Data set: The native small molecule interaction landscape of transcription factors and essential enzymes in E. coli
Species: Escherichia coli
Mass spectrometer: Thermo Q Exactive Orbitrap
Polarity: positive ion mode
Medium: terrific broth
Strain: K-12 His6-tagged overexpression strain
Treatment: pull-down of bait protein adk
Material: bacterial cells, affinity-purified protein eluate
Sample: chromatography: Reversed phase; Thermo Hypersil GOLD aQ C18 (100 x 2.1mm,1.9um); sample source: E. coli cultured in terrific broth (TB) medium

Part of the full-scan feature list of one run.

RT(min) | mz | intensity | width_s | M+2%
3.18 | 415.132 | 4.6e4 | 21 | -
3.20 | 139.988 | 8.1e4 | 10 | -
3.26 | 200.219 | 5.1e4 | 35 | -
3.26 | 877.817 | 4.0e4 | 23 | -
3.28 | 226.904 | 4.6e4 | 38 | -
3.28 | 399.160 | 3.7e4 | 10 | -
3.32 | 402.295 | 4.1e4 | 17 | -
3.37 | 603.952 | 4.2e4 | 9 | -
3.39 | 309.168 | 4.4e4 | 12 | -
3.41 | 367.148 | 4.7e4 | 12 | -
3.41 | 241.231 | 4.6e4 | 9 | -
3.41 | 341.995 | 3.9e4 | 14 | -
3.41 | 146.153 | 3.7e4 | 14 | -
3.50 | 319.167 | 3.9e4 | 12 | -
3.50 | 365.148 | 3.2e4 | 13 | -
3.52 | 372.284 | 7.1e4 | 13 | -
3.52 | 469.276 | 5.7e4 | 5 | -
3.54 | 603.952 | 4.6e4 | 15 | -
3.58 | 117.986 | 3.1e4 | 20 | -
3.60 | 155.117 | 3.3e4 | 9 | -
3.62 | 194.117 | 3.9e4 | 20 | -
3.65 | 1391.374 | 6.8e4 | 50 | -
3.69 | 381.190 | 7.1e4 | 87 | -
3.69 | 132.138 | 4.8e4 | 14 | -
3.71 | 240.221 | 4.5e4 | 31 | -
3.71 | 139.987 | 4.4e4 | 14 | -
3.71 | 415.131 | 3.1e4 | 13 | -
3.73 | 180.101 | 4.6e4 | 12 | -
3.75 | 329.245 | 5.6e4 | 23 | -
3.77 | 553.129 | 6.5e4 | 115 | -
3.77 | 144.138 | 5.4e4 | 63 | -
3.79 | 309.168 | 3.9e4 | 9 | -
3.82 | 575.111 | 5.3e4 | 91 | -
3.88 | 375.266 | 5.0e4 | 8 | -
3.90 | 453.227 | 3.3e4 | 14 | -
3.92 | 196.071 | 4.4e4 | 29 | -
3.94 | 250.890 | 3.9e4 | 24 | -
3.94 | 224.257 | 3.7e4 | 20 | -
3.94 | 470.150 | 2.9e4 | 14 | -
3.97 | 192.052 | 4.4e4 | 12 | -
4.03 | 709.185 | 5.9e4 | 88 | -
4.03 | 117.986 | 3.5e4 | 20 | -
4.07 | 202.216 | 6.0e4 | 61 | -
4.09 | 232.087 | 5.9e4 | 63 | -
4.09 | 341.995 | 4.6e4 | 31 | -
4.09 | 125.113 | 3.4e4 | 12 | -
4.11 | 531.148 | 7.4e4 | 88 | -
4.11 | 158.986 | 5.9e4 | 28 | -
4.11 | 226.904 | 4.5e4 | 15 | -
4.14 | 199.073 | 3.6e4 | 18 | -
4.16 | 324.169 | 5.3e4 | 36 | -
4.16 | 183.185 | 5.0e4 | 20 | -
4.16 | 294.178 | 3.9e4 | 8 | -
4.24 | 204.251 | 8.6e4 | 23 | -
4.24 | 184.888 | 4.4e4 | 24 | -
4.24 | 204.246 | 4.3e4 | 24 | -
4.24 | 159.149 | 4.2e4 | 9 | -
4.26 | 509.140 | 7.6e4 | 50 | -
4.31 | 319.167 | 4.7e4 | 12 | -
4.35 | 132.138 | 5.0e4 | 37 | -
4.35 | 536.233 | 4.7e4 | 10 | -
4.43 | 137.115 | 4.7e4 | 37 | -
4.46 | 352.032 | 6.1e4 | 24 | -
4.46 | 152.070 | 5.7e4 | 15 | -
4.46 | 226.904 | 3.5e4 | 17 | -
4.46 | 224.881 | 3.4e4 | 10 | -
4.48 | 286.248 | 7.2e4 | 14 | -
4.52 | 279.264 | 4.9e4 | 10 | -
4.52 | 302.218 | 4.5e4 | 11 | -
4.54 | 115.964 | 3.7e4 | 8 | -
4.58 | 377.178 | 5.3e4 | 32 | -
4.58 | 525.083 | 5.0e4 | 14 | -
4.60 | 224.257 | 4.2e4 | 28 | -
4.65 | 404.179 | 5.7e4 | 84 | -
4.69 | 317.218 | 5.3e4 | 23 | -
4.75 | 117.986 | 4.0e4 | 17 | -
4.77 | 241.230 | 5.2e4 | 14 | -
4.77 | 520.291 | 3.8e4 | 5 | -
4.80 | 235.138 | 6.2e4 | 13 | -
4.80 | 317.210 | 4.5e4 | 17 | -
4.80 | 137.115 | 4.2e4 | 5 | -
4.82 | 575.110 | 3.8e4 | 5 | -
4.82 | 118.020 | 3.0e4 | 13 | -
4.86 | 181.131 | 4.8e4 | 41 | -
4.86 | 341.995 | 4.2e4 | 14 | -
4.90 | 329.246 | 4.2e4 | 14 | -
4.92 | 459.111 | 6.5e4 | 29 | -
4.94 | 180.101 | 4.9e4 | 47 | -
4.94 | 525.082 | 3.6e4 | 15 | -
4.99 | 118.259 | 5.0e4 | 97 | -
5.01 | 192.174 | 6.8e4 | 11 | -
5.03 | 204.246 | 6.3e4 | 14 | -
5.05 | 355.196 | 5.7e4 | 17 | -
5.07 | 186.221 | 6.9e4 | 28 | -
5.07 | 377.178 | 6.5e4 | 22 | -
5.07 | 152.070 | 5.5e4 | 10 | -
5.07 | 121.130 | 3.5e4 | 14 | -
5.09 | 317.219 | 6.2e4 | 23 | -
5.11 | 118.094 | 7.3e4 | 8 | -
5.11 | 324.169 | 6.3e4 | 33 | -
